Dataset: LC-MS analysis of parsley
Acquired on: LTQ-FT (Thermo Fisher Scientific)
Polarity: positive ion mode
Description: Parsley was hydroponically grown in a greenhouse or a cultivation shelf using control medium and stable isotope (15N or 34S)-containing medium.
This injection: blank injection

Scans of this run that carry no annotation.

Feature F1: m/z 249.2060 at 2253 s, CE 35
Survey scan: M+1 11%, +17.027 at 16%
strong (>30%): 172.9364 114.9083
medium (5-30%): 231.1445 174.9162 116.9606
weak (<5%): 237.2792 222.1323 208.1213 204.9198 204.1150 203.1196 194.9957 193.0571 189.9586

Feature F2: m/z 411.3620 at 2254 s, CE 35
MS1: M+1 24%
strong (>30%): 393.2609
medium (5-30%): 399.4923 370.2448 350.9285 317.2666 295.2627 278.9852 271.2878 257.0543 196.8526 183.2109 173.0887 163.0190 157.0172
weak (<5%): 375.8943 337.4113 308.3093 273.3342 253.0184 217.1884 211.2247 186.9820 175.1928 171.1993 147.9208 123.1386

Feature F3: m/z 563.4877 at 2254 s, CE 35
strong (>30%): 545.3879 544.6203 535.2337 497.9893 383.4506 324.3932 313.3040
medium (5-30%): 553.9603 548.3727 526.9443 519.8917 503.1541 364.2141

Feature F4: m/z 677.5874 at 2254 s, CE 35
strong (>30%): 660.0919 658.7783 395.4263 369.3214 311.3528 211.9680

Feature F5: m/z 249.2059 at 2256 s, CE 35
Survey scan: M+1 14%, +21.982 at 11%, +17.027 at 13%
strong (>30%): 173.0201
medium (5-30%): 231.1343 116.9356 114.9200
weak (<5%): 221.0701 207.9853 206.9885 202.8934 193.0293 175.0275 123.0560 100.9520 96.9538

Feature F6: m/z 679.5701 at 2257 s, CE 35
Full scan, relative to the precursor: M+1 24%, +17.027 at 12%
strong (>30%): 661.1314 516.6298 287.0406
medium (5-30%): 641.0658 427.1852 291.0065

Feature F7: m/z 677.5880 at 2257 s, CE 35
strong (>30%): 630.5784 628.2108 606.1967 431.3939 369.3360 308.2446
medium (5-30%): 659.1252 580.8814 396.8475

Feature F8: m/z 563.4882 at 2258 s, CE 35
strong (>30%): 546.5263 545.2767 543.3209 354.2526 313.2475

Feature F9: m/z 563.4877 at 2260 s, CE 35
strong (>30%): 540.6150 397.2000 324.3909 313.2102 283.1633 255.2218
medium (5-30%): 554.2042 537.6992 517.0495 502.2300 401.6990 174.9348

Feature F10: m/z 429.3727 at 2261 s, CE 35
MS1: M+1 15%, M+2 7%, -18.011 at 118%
strong (>30%): 411.3543
medium (5-30%): 412.1826 401.3189 393.3527 383.4642 381.3180 371.2657 369.6761 309.1311 275.2466 271.2685 257.3172 247.1812 221.2253 207.1550 175.0076 154.8542
weak (<5%): 353.1488 327.3348 315.0930 299.1133 287.2296 265.1117 258.1270 203.1515 172.9385

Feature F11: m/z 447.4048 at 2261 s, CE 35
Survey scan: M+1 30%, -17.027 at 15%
strong (>30%): 429.3877
medium (5-30%): 384.8079 382.9959 368.4008 311.7945

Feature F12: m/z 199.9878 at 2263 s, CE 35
strong (>30%): 158.9167
medium (5-30%): 182.0545
weak (<5%): 172.1716 169.9585 121.9056 111.1342 99.9278 98.0410 96.9730 95.9222 82.9646

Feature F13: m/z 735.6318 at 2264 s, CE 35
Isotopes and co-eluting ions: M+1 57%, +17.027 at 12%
strong (>30%): 721.6583 703.9655 689.6313 582.2774 449.4625 369.1133

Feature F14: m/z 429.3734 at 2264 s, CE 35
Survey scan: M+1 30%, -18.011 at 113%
strong (>30%): 411.4116
medium (5-30%): 417.4994 413.9745 412.4025 401.4375 383.4144 341.0684 331.2181 317.2837 289.1573 275.2278 247.0879 211.1487 185.2330
weak (<5%): 409.2741 405.2294 370.4391 358.3975 345.3669 309.2704 285.2175 261.1957 257.2483 216.9207 200.9616 162.9947 132.9613 125.1469

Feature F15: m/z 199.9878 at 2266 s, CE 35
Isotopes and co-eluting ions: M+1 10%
strong (>30%): 158.8409
medium (5-30%): 182.0303
weak (<5%): 180.9936 179.8113 178.9910 169.8258 164.0153 163.1144 153.1071 143.1700 120.8653 112.1531 108.9885 106.9331 96.9823 83.9214 81.9114

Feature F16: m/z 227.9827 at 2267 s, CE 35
strong (>30%): 186.9126
medium (5-30%): 209.2258
weak (<5%): 210.0600 206.9312 169.1089 167.1003

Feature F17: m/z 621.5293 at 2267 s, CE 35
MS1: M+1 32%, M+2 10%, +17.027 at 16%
strong (>30%): 603.2407 600.5432 590.8480 589.6738 507.1153 310.3251
medium (5-30%): 606.2098 559.0745 529.6771

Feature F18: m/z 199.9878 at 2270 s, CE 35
strong (>30%): 158.8599
weak (<5%): 183.1864 182.1548 172.1255 171.1979 121.1070 107.9369 107.0246 100.0281 82.9297 71.9650 68.9313

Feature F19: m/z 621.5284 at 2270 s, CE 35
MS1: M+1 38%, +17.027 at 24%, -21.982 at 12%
strong (>30%): 612.4959 548.7841 531.7751 491.2579 467.5702 393.0419 255.1700
medium (5-30%): 578.6240 563.2562

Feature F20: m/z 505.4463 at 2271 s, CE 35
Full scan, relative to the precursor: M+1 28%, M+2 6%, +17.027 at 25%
strong (>30%): 488.1234 487.0919 486.4320 474.4274 469.0468 463.8933 371.3343 301.3111 254.7482

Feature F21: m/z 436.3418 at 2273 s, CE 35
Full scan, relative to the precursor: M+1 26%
strong (>30%): 391.0237
weak (<5%): 419.3934 418.5072 417.8513 400.1391 394.8622 389.1800 379.2304 355.3167 313.3299 223.2287 192.9198 148.9899

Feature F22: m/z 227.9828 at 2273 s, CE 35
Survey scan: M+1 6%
strong (>30%): 186.9440
medium (5-30%): 209.9969 208.9640 167.1170
weak (<5%): 191.2060 152.9427 146.9037 123.0079

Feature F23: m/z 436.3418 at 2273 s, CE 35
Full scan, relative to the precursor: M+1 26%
strong (>30%): 419.2773 392.1341 391.2002
medium (5-30%): 333.0835
weak (<5%): 414.0573 395.7486 377.2497 341.6882 255.0481 253.9572 183.1140 169.8400 169.0607

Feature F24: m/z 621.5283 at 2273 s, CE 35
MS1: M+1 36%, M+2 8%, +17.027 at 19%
strong (>30%): 602.7209 601.6867 593.4455 553.7892 371.0338 232.9043
medium (5-30%): 585.0729 522.8004 519.0687 265.0159 247.0835

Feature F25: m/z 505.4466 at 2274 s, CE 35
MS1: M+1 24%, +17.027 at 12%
strong (>30%): 486.8397 461.2141 447.2460 313.1043 311.2267
medium (5-30%): 468.7155 463.8528 455.1812 424.9448 319.3516

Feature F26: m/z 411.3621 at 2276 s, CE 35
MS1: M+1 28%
strong (>30%): 393.4236
medium (5-30%): 403.2496 402.4208 385.1342 381.6862 367.1620 353.3526 337.1356 310.3304 296.9503 281.2821 245.1361 225.1645 215.1773 211.1198 199.0575 179.1864 175.1394 166.9138 163.0420 148.9702 140.8509 132.9929
weak (<5%): 387.4503 383.3945 365.7133 271.3304 251.2624

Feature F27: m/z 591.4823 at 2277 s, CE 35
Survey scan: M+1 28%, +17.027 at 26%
strong (>30%): 309.3774
medium (5-30%): 573.6116 572.9789 563.4922 291.2604 282.9840

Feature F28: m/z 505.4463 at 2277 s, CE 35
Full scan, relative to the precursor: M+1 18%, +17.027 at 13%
strong (>30%): 496.6770 469.0908 313.2303
medium (5-30%): 462.7986 458.6593 392.1017 366.6968 294.2594 255.1879

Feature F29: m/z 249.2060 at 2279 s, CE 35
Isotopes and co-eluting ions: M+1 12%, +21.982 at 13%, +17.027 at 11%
strong (>30%): 172.9780 115.0117
medium (5-30%): 230.9481 203.1268 175.0828 116.9308
weak (<5%): 241.0408 226.0377 219.9337 205.1978 189.9209 189.0909 179.0319 151.1124 149.0906

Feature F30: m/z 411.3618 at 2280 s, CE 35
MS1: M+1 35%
strong (>30%): 393.4727
medium (5-30%): 383.3876 313.2697 255.1407 253.2406 239.1861 227.1868 223.1982 218.9305 203.2223 189.1942 157.0421 149.1597 143.0063 141.0786
weak (<5%): 279.7383 271.1866 251.1847 232.8779 205.0853 145.1059 128.0500

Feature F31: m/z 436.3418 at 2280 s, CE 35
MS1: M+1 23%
strong (>30%): 392.0986 391.0395
medium (5-30%): 428.7751 428.1430 419.0952 369.3868 352.4073 218.9712
weak (<5%): 414.0423 383.0329 344.8299 329.3999 287.0420 251.2352

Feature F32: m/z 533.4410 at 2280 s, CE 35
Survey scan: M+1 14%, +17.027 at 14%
strong (>30%): 515.4909 513.1163 490.2816 489.2126 430.4217 420.7889

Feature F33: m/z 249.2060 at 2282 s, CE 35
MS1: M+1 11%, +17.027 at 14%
strong (>30%): 173.0197 114.9576
medium (5-30%): 230.9598 116.9372 100.8922
weak (<5%): 221.1257 208.8542 208.0076 204.9950 203.0954 190.9560 183.9068 176.8839 175.1281 159.1602 131.8741 121.0830 96.9952

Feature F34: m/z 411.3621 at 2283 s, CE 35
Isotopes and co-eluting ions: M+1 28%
strong (>30%): 393.3081
medium (5-30%): 398.9389 366.2231 331.1876 310.2684 305.2331 275.3212 273.2878 253.0337 191.1992 174.8342 173.1814 157.2009 122.8803
weak (<5%): 393.9292 390.9818 383.6591 215.1229 213.2470 159.1538

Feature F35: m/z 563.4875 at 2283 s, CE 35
strong (>30%): 554.1973 535.3939 527.4057 478.0416 371.0650 325.3961 313.1459 282.2065 252.0683
medium (5-30%): 560.5508 545.9025 522.3698 463.2025 428.9306 327.3918 312.3112

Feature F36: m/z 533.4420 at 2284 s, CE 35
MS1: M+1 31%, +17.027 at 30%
strong (>30%): 515.1956
medium (5-30%): 510.9124 505.4944 371.1961 341.1417 284.2806 225.1933

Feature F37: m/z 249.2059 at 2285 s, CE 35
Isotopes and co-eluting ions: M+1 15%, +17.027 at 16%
strong (>30%): 173.0185 114.9578
medium (5-30%): 231.1274 208.0135 203.0525 174.9468 117.0092
weak (<5%): 234.1860 223.0180 221.2670 217.2014 161.0873 132.9252 100.8781

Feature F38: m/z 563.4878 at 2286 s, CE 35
strong (>30%): 545.2466 534.7060 501.7927 382.3687 381.6918 313.2473 255.0038
medium (5-30%): 368.7649 309.3053

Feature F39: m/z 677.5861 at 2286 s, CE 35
strong (>30%): 656.4312 652.6212 619.5570 597.2885 311.1055

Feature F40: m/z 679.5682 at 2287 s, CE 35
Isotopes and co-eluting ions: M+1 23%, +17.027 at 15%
strong (>30%): 661.0087 622.4180 618.0507 428.8229 425.0344 371.3489

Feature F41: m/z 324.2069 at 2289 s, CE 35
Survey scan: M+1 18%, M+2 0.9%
strong (>30%): 268.1169
weak (<5%): 279.0662 212.0910

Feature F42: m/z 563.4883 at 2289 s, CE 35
strong (>30%): 553.9705 531.1574 522.0313 451.2556 370.6993 369.9934 313.0302
medium (5-30%): 545.1773 539.9714 516.9327 505.3408 381.1794 263.2864 254.9557 252.9453 196.7669 175.0102

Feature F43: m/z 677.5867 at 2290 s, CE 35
strong (>30%): 631.3427 615.2065 588.0231 496.3098 301.9398
medium (5-30%): 644.0570

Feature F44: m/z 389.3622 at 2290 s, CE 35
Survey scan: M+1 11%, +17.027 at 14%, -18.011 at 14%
strong (>30%): 371.2531 313.0771 254.9363
medium (5-30%): 348.0100 344.1992 342.9547 333.2844 331.1810 319.2819 316.9361 311.1043 245.1201 231.0181 222.8277 210.0909 111.1419

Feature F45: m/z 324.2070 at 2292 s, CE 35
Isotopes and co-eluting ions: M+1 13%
strong (>30%): 268.1626
weak (<5%): 278.9648 212.1377

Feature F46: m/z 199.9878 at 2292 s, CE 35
strong (>30%): 158.8874
weak (<5%): 182.0065 181.0342 112.0957 111.0262 97.9947 96.9971 96.0566 83.9654 68.9227

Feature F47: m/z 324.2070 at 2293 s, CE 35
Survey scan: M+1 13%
strong (>30%): 269.1515 268.1790
weak (<5%): 284.0878 212.1120

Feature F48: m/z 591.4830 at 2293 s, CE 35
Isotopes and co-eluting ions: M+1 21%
strong (>30%): 573.4296 543.8374 309.3472
medium (5-30%): 576.1541 549.6453 543.0928 504.2777 419.8784 351.4045

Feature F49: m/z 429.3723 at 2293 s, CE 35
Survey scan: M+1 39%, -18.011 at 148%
strong (>30%): 411.3029 393.4229
medium (5-30%): 410.3427 371.3387 293.2256 291.2960 281.2784 271.2590 257.3122 192.9492 185.0515 158.8742
weak (<5%): 419.8701 412.1448 323.1295 321.0533 319.1436 309.1157 295.1109 287.3451 267.1251 261.2886 224.1364 219.2731 217.1563 207.1721 177.0424 130.0916

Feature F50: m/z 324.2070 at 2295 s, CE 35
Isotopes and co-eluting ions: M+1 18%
strong (>30%): 268.1346
weak (<5%): 212.1414

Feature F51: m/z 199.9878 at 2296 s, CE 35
strong (>30%): 158.8512
medium (5-30%): 182.0504
weak (<5%): 181.2257 171.1185 121.9821 108.1272 97.9943 96.9741 84.0097 83.1143
